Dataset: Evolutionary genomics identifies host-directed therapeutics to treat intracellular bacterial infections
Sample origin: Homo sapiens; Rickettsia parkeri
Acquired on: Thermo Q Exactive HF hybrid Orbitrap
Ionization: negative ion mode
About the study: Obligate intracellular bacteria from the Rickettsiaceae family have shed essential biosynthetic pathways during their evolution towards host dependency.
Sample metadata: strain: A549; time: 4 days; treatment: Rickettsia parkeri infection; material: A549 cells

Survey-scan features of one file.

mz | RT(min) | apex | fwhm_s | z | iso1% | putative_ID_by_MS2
722.5145 | 5.74 | 2.2e8 | 5 | 1 | 45 | C41H73NO7P-
840.5770 | 5.76 | 6.9e6 | 6 | 1 | 51 | PS 40:3, C46H84NO10P [M-H]-
788.5830 | 5.76 | 5.1e6 | 6 | 1 | 42 |
1456.0747 | 5.76 | 2.3e6 | 3 | 1 | 83 |
802.5983 | 5.77 | 9.3e6 | 5 | 1 | 48 |
752.5237 | 5.77 | 2.7e6 | 5 | 1 | 57 | PE 37:4, C42H76NO8P [M-H]-
792.5776 | 5.78 | 3.8e7 | 4 | 1 | 47 |
778.5620 | 5.78 | 2.5e7 | 4 | 1 | 44 |
775.5650 | 5.78 | 4.9e6 | 4 | - | - |
774.5693 | 5.78 | 3.4e6 | 5 | - | - |
854.5924 | 5.78 | 2.4e6 | 7 | - | - | PC 38:4, C46H84NO8P [M+HCOO]-
533.4219 | 5.79 | 1.9e6 | 4 | 1 | 47 |
516.4060 | 5.80 | 5.2e6 | 4 | 1 | 38 |
473.4001 | 5.80 | 6.2e7 | 4 | 1 | 35 |
519.4058 | 5.80 | 1.1e7 | 4 | 1 | 34 |
868.6087 | 5.80 | 3.5e6 | 6 | 1 | 53 | PC 38:4, C46H84NO8P [M+CH3COO]-
748.5298 | 5.83 | 7.7e7 | 8 | 1 | 48 | C43H76NO7P [M-H]-
672.4985 | 5.83 | 2.2e7 | 5 | 1 | 40 |
702.5080 | 5.86 | 2.8e6 | 4 | 1 | 49 |
818.5932 | 5.86 | 1.7e8 | 6 | 1 | 49 |
724.5295 | 5.86 | 6.2e7 | 4 | 1 | 43 | C41H76NO7P [M-H]-
778.5388 | 5.86 | 3.7e6 | 3 | 1 | 50 |
915.5977 | 5.86 | 1.8e6 | 4 | 1 | 65 | PI 40:3, C49H89O13P [M-H]-
804.5777 | 5.87 | 9.2e7 | 6 | 1 | 49 |
1578.1683 | 5.87 | 7.4e6 | 4 | 1 | 95 |
1564.1536 | 5.87 | 4.9e6 | 4 | 1 | 93 |
714.5085 | 5.87 | 2.3e6 | 4 | 1 | 52 | PE 34:2, C39H74NO8P [M-H]-
301.7939 | 5.87 | 1.8e6 | 6 | - | - |
698.5141 | 5.88 | 1.1e8 | 4 | 1 | 43 | C39H74NO7P [M-H]-
750.5430 | 5.88 | 2.5e7 | 4 | 1 | 44 |
801.5782 | 5.88 | 1.5e7 | 5 | 1 | 44 |
728.5246 | 5.88 | 7.7e6 | 4 | 1 | 47 | PE 35:2, C40H76NO8P [M-H]-
760.5301 | 5.88 | 5.7e6 | 4 | 1 | 49 |
744.5564 | 5.88 | 3.1e6 | 5 | 1 | 47 |
710.5141 | 5.89 | 3.5e7 | 4 | 1 | 45 |
740.5249 | 5.89 | 4.7e7 | 4 | 1 | 46 | PE 36:3, C41H76NO8P [M-H]-
790.5407 | 5.89 | 3.5e7 | 3 | 1 | 49 | C45H78NO8P [M-H]-
1590.1681 | 5.92 | 1.8e6 | 4 | 1 | 83 |
736.5300 | 5.92 | 7.7e6 | 5 | 1 | 42 |
572.4820 | 5.92 | 2.0e6 | 6 | 1 | 34 |
710.3156 | 5.94 | 2.3e6 | 6 | 1 | 37 |
844.6086 | 5.95 | 7.4e7 | 6 | 1 | 53 | PC 36:2, C44H84NO8P [M+CH3COO]-
868.6088 | 5.95 | 3.3e6 | 5 | 1 | 56 | PC 38:4, C46H84NO8P [M+CH3COO]-
828.6086 | 5.95 | 2.7e6 | 9 | 1 | 55 |
830.5933 | 5.95 | 4.3e7 | 6 | 1 | 50 | PC 36:2, C44H84NO8P [M+HCOO]-
827.5944 | 5.95 | 5.8e6 | 8 | - | - |
774.5446 | 5.95 | 4.7e6 | 10 | 1 | 48 | C45H78NO7P [M-H]-
690.5088 | 5.95 | 4.4e6 | 5 | 1 | 41 | PE 32:0, C37H74NO8P [M-H]-
596.5267 | 5.97 | 6.5e7 | 5 | 1 | 40 | C36H70NO5-
582.5110 | 5.97 | 3.6e7 | 5 | 1 | 41 | C35H68NO5-
579.5113 | 5.97 | 1.4e7 | 5 | 1 | 40 |
536.5052 | 5.97 | 1.1e7 | 5 | 1 | 38 |
802.6002 | 5.97 | 2.1e6 | 4 | - | - |
650.4984 | 5.97 | 1.8e6 | 4 | 1 | 28 |
599.5012 | 5.98 | 2.7e6 | 6 | 1 | 40 |
826.5986 | 6.03 | 2.3e6 | 5 | - | - |
816.5771 | 6.03 | 4.3e6 | 5 | 1 | 55 | PS 38:1, C44H84NO10P [M-H]-
716.5249 | 6.04 | 7.7e7 | 5 | 1 | 44 |
870.6245 | 6.04 | 5.4e6 | 8 | 1 | 56 | PC 38:3, C46H86NO8P [M+CH3COO]-
856.6078 | 6.04 | 3.0e6 | 9 | 1 | 58 | PC 38:3, C46H86NO8P [M+HCOO]-
686.5136 | 6.04 | 1.8e6 | 5 | 1 | 45 | C38H74NO7P [M-H]-
563.3419 | 6.08 | 2.3e6 | 4 | 1 | 44 |
1484.0712 | 6.08 | 2.2e6 | 4 | 1 | 95 |
766.5405 | 6.10 | 1.7e8 | 5 | 1 | 49 |
776.5827 | 6.10 | 5.1e6 | 5 | 1 | 44 | C40H80NO7P [M+CH3COO]-
762.5689 | 6.10 | 3.3e6 | 5 | 1 | 43 |
1534.0852 | 6.11 | 4.0e6 | 4 | 1 | 99 |
1510.0857 | 6.12 | 3.0e6 | 4 | 1 | 104 |
742.5407 | 6.13 | 6.8e7 | 7 | 1 | 48 |
664.3099 | 6.13 | 2.6e7 | 4 | 1 | 32 |
842.5925 | 6.13 | 4.8e6 | 12 | 1 | 55 | PS 40:2, C46H86NO10P [M-H]-
792.5557 | 6.13 | 3.8e6 | 8 | 1 | 56 | PE 40:5, C45H80NO8P [M-H]-
621.4745 | 6.15 | 4.2e6 | 4 | 1 | 40 |
607.4588 | 6.15 | 3.1e6 | 4 | 1 | 37 |
788.5824 | 6.17 | 9.9e6 | 5 | 1 | 45 |
828.6143 | 6.17 | 5.9e6 | 10 | 1 | 51 | C44H84NO7P [M+CH3COO]-
814.5983 | 6.17 | 3.5e6 | 10 | 1 | 54 | C44H84NO7P [M+HCOO]-
802.5983 | 6.17 | 1.5e7 | 5 | 1 | 50 |
595.5427 | 6.17 | 7.4e6 | 6 | 1 | 37 |
578.5273 | 6.17 | 2.2e6 | 5 | 1 | 34 |
840.6138 | 6.17 | 1.9e6 | 5 | 1 | 58 |
581.5270 | 6.18 | 6.6e6 | 6 | 1 | 41 |
854.6290 | 6.18 | 2.9e6 | 5 | 1 | 51 | C46H86NO7P [M+CH3COO]-
761.5826 | 6.18 | 1.8e6 | 4 | - | - |
584.5266 | 6.19 | 3.7e6 | 5 | 1 | 41 |
852.6139 | 6.20 | 1.8e6 | 5 | 1 | 69 |
778.5980 | 6.20 | 2.2e7 | 5 | 1 | 47 | C40H82NO7P [M+CH3COO]-
764.5825 | 6.20 | 1.4e7 | 5 | 1 | 45 |
598.5422 | 6.20 | 6.1e6 | 5 | 1 | 40 |
774.5455 | 6.21 | 2.0e7 | 5 | 1 | 52 |
724.5301 | 6.22 | 8.3e7 | 5 | 1 | 47 |
1470.1300 | 6.26 | 1.9e6 | 4 | 1 | 93 |
605.4798 | 6.26 | 2.5e6 | 4 | 1 | 40 |
804.6139 | 6.27 | 4.6e7 | 6 | 1 | 48 |
790.5983 | 6.27 | 2.8e7 | 6 | 1 | 49 |
787.5986 | 6.27 | 3.8e6 | 6 | 1 | 50 |
754.5399 | 6.27 | 3.2e6 | 5 | 1 | 41 | PE 37:3, C42H78NO8P [M-H]-
830.6299 | 6.34 | 1.2e7 | 7 | 1 | 52 | C44H86NO7P [M+CH3COO]-
854.6298 | 6.34 | 3.0e6 | 5 | 1 | 53 |
840.6144 | 6.34 | 1.9e6 | 6 | 1 | 57 |
816.6142 | 6.35 | 8.2e6 | 7 | 1 | 51 | C44H86NO7P [M+HCOO]-
792.5565 | 6.37 | 3.5e6 | 5 | - | - | PE 40:5, C45H80NO8P [M-H]-
1263.8310 | 6.37 | 2.6e6 | 5 | 1 | 82 |
1402.0640 | 6.37 | 2.1e6 | 4 | 1 | 80 | C78H151N2O14P2-
700.5299 | 6.38 | 1.1e8 | 6 | 1 | 45 | C39H75NO7P-
818.3100 | 6.38 | 6.8e6 | 3 | 1 | 36 |
804.2944 | 6.38 | 2.7e6 | 3 | 1 | 30 |
730.5404 | 6.39 | 4.9e6 | 5 | 1 | 50 | PE 35:1, C40H78NO8P [M-H]-
1452.0803 | 6.39 | 2.7e6 | 4 | 1 | 86 |
395.3893 | 6.41 | 1.4e7 | 5 | 1 | 30 |
750.5455 | 6.41 | 9.9e7 | 5 | 1 | 48 | C43H78NO7P [M-H]-
738.5459 | 6.41 | 2.6e6 | 7 | - | - |
768.5559 | 6.42 | 9.0e6 | 9 | 1 | 48 | PE 38:3, C43H80NO8P [M-H]-
776.5610 | 6.42 | 4.6e6 | 5 | 1 | 48 | C45H79NO7P-
870.6246 | 6.42 | 4.1e6 | 5 | 1 | 51 | PC 38:3, C46H86NO8P [M+CH3COO]-
856.6075 | 6.42 | 2.4e6 | 5 | 1 | 51 | PC 38:3, C46H86NO8P [M+HCOO]-
726.5458 | 6.44 | 2.8e7 | 10 | 1 | 44 | C41H78NO7P [M-H]-
820.6092 | 6.48 | 8.5e6 | 5 | 1 | 49 | PC 34:0, C42H84NO8P [M+CH3COO]-
806.5930 | 6.48 | 5.6e6 | 5 | 1 | 49 |
703.5487 | 6.48 | 2.8e6 | 7 | 1 | 27 |
752.5607 | 6.52 | 1.1e7 | 5 | 1 | 45 |
728.5548 | 6.52 | 4.1e6 | 11 | 1 | 39 |
846.6246 | 6.53 | 5.3e7 | 6 | 1 | 51 | PC 36:1, C44H86NO8P [M+CH3COO]-
832.6095 | 6.53 | 3.3e7 | 6 | 1 | 51 |
829.6098 | 6.53 | 4.9e6 | 6 | 1 | 52 |
869.6771 | 6.53 | 3.8e6 | 5 | 1 | 54 |
855.6648 | 6.53 | 1.9e6 | 5 | 1 | 55 | SM 42:3;O2, C47H91N2O6P [M+HCOO]-
738.5457 | 6.56 | 3.9e6 | 6 | 1 | 53 |
794.5720 | 6.57 | 3.4e6 | 14 | - | - | PE 40:4, C45H82NO8P [M-H]-
625.5057 | 6.57 | 2.4e6 | 11 | - | - |
1556.1639 | 6.58 | 1.8e6 | 4 | 1 | 97 |
768.5563 | 6.59 | 5.9e7 | 6 | 1 | 49 | PE 38:3, C43H80NO8P [M-H]-
582.5474 | 6.60 | 1.0e7 | 4 | 1 | 41 |
568.5316 | 6.60 | 7.4e6 | 4 | 1 | 39 |
565.5318 | 6.60 | 3.9e6 | 3 | 1 | 34 |
872.6398 | 6.65 | 1.6e7 | 6 | 1 | 51 | PC 38:2, C46H88NO8P [M+CH3COO]-
718.5405 | 6.65 | 1.5e7 | 3 | 1 | 43 | PE 34:0, C39H78NO8P [M-H]-
844.6082 | 6.65 | 1.1e7 | 4 | 1 | 51 | PS 40:1, C46H88NO10P [M-H]-
870.6249 | 6.65 | 8.9e6 | 4 | 1 | 51 | PS 42:2, C48H90NO10P [M-H]-
858.6236 | 6.65 | 8.7e6 | 7 | 1 | 55 | PC 38:2, C46H88NO8P [M+HCOO]-
856.6453 | 6.65 | 5.2e6 | 4 | 1 | 52 | C46H88NO7P [M+CH3COO]-
802.5770 | 6.65 | 3.8e6 | 4 | 1 | 54 | C47H82NO7P [M-H]-
842.6302 | 6.65 | 2.9e6 | 4 | 1 | 56 |
701.5370 | 6.65 | 2.3e6 | 4 | - | - |
795.5755 | 6.65 | 1.9e6 | 15 | 1 | 32 |
764.5607 | 6.65 | 1.9e6 | 4 | 1 | 39 |
776.5612 | 6.65 | 2.3e7 | 3 | 1 | 51 | C45H80NO7P [M-H]-
741.3217 | 6.65 | 7.6e6 | 4 | 1 | 33 |
651.5216 | 6.65 | 5.3e6 | 4 | 1 | 45 |
738.3474 | 6.65 | 3.8e6 | 5 | 1 | 38 |
637.5056 | 6.65 | 2.7e6 | 9 | 1 | 44 |
610.5423 | 6.65 | 2.5e6 | 5 | 1 | 40 |
788.5460 | 6.65 | 2.1e6 | 4 | 1 | 51 |
830.6309 | 6.65 | 1.9e6 | 3 | 1 | 48 |
627.5329 | 6.66 | 5.9e6 | 4 | 1 | 38 |
624.5581 | 6.66 | 4.2e6 | 4 | 1 | 47 | C38H74NO5-
869.6788 | 6.66 | 3.8e6 | 6 | 1 | 56 |
898.6560 | 6.66 | 2.2e6 | 5 | 1 | 53 |
855.6669 | 6.66 | 1.8e6 | 5 | - | - |
714.5457 | 6.67 | 3.1e6 | 11 | 1 | 41 | C40H78NO7P [M-H]-
744.5567 | 6.73 | 1.1e8 | 7 | 1 | 47 |
752.5608 | 6.73 | 1.9e7 | 8 | 1 | 49 | C43H80NO7P [M-H]-
1490.1175 | 6.73 | 4.1e6 | 5 | 1 | 91 |
794.5721 | 6.77 | 2.4e6 | 6 | 1 | 49 | PE 40:4, C45H82NO8P [M-H]-
857.6797 | 6.77 | 2.2e6 | 4 | 1 | 52 |
771.5753 | 6.81 | 5.2e6 | 12 | - | - |
820.5877 | 6.81 | 2.9e6 | 6 | 1 | 60 | PE 42:5, C47H84NO8P [M-H]-
842.6304 | 6.82 | 2.1e6 | 5 | 1 | 46 |
692.3413 | 6.83 | 3.8e7 | 4 | 1 | 36 |
770.5719 | 6.83 | 1.1e7 | 12 | - | - | PE 38:2, C43H82NO8P [M-H]-
856.6457 | 6.83 | 3.1e6 | 5 | 1 | 47 |
755.5769 | 6.83 | 2.0e6 | 8 | 1 | 39 |
830.6301 | 6.84 | 1.1e7 | 5 | 1 | 50 | C44H86NO7P [M+CH3COO]-
816.6143 | 6.84 | 7.0e6 | 5 | 1 | 46 |
806.6298 | 6.87 | 9.2e6 | 6 | 1 | 48 | C42H86NO7P [M+CH3COO]-
778.5768 | 6.89 | 7.1e6 | 12 | 1 | 49 | C45H82NO7P [M-H]-
792.6140 | 6.89 | 6.2e6 | 6 | 1 | 50 | C43H87NO9P-
752.5614 | 6.91 | 4.7e7 | 6 | 1 | 48 |
623.5742 | 6.91 | 6.5e6 | 5 | 1 | 41 |
609.5584 | 6.91 | 5.6e6 | 5 | 1 | 42 |
626.5487 | 6.92 | 4.6e6 | 6 | 1 | 40 |
529.4631 | 6.93 | 7.9e6 | 5 | 1 | 41 |
818.6302 | 6.96 | 9.3e6 | 6 | 1 | 50 |
832.6458 | 6.97 | 1.4e7 | 6 | 1 | 51 |
702.5458 | 6.98 | 1.9e6 | 5 | 1 | 63 | C39H78NO7P [M-H]-
728.5616 | 7.05 | 4.4e7 | 6 | 1 | 46 | C41H80NO7P [M-H]-
844.6460 | 7.05 | 2.0e6 | 7 | 1 | 49 |
796.5876 | 7.07 | 5.5e6 | 5 | 1 | 54 | PE 40:3, C45H84NO8P [M-H]-
778.5767 | 7.08 | 3.7e6 | 7 | 1 | 54 | C45H82NO7P [M-H]-
871.6928 | 7.11 | 4.2e7 | 6 | 1 | 58 |
857.6774 | 7.11 | 2.7e7 | 6 | 1 | 54 | SM 42:2;O2, C47H93N2O6P [M+HCOO]-
854.6774 | 7.13 | 2.8e6 | 7 | 1 | 55 |
831.6619 | 7.14 | 8.8e6 | 5 | 1 | 51 |
531.4694 | 7.14 | 6.6e6 | 5 | - | - |
845.6777 | 7.15 | 1.3e7 | 5 | 1 | 50 |
529.4631 | 7.16 | 8.7e7 | 5 | 1 | 37 |
754.5769 | 7.16 | 9.5e6 | 8 | 1 | 49 | C43H82NO7P [M-H]-
423.4211 | 7.20 | 7.2e6 | 5 | 1 | 32 |
874.6565 | 7.20 | 5.0e6 | 7 | 1 | 45 | PC 38:1, C46H90NO8P [M+CH3COO]-
860.6401 | 7.20 | 3.6e6 | 12 | - | - |
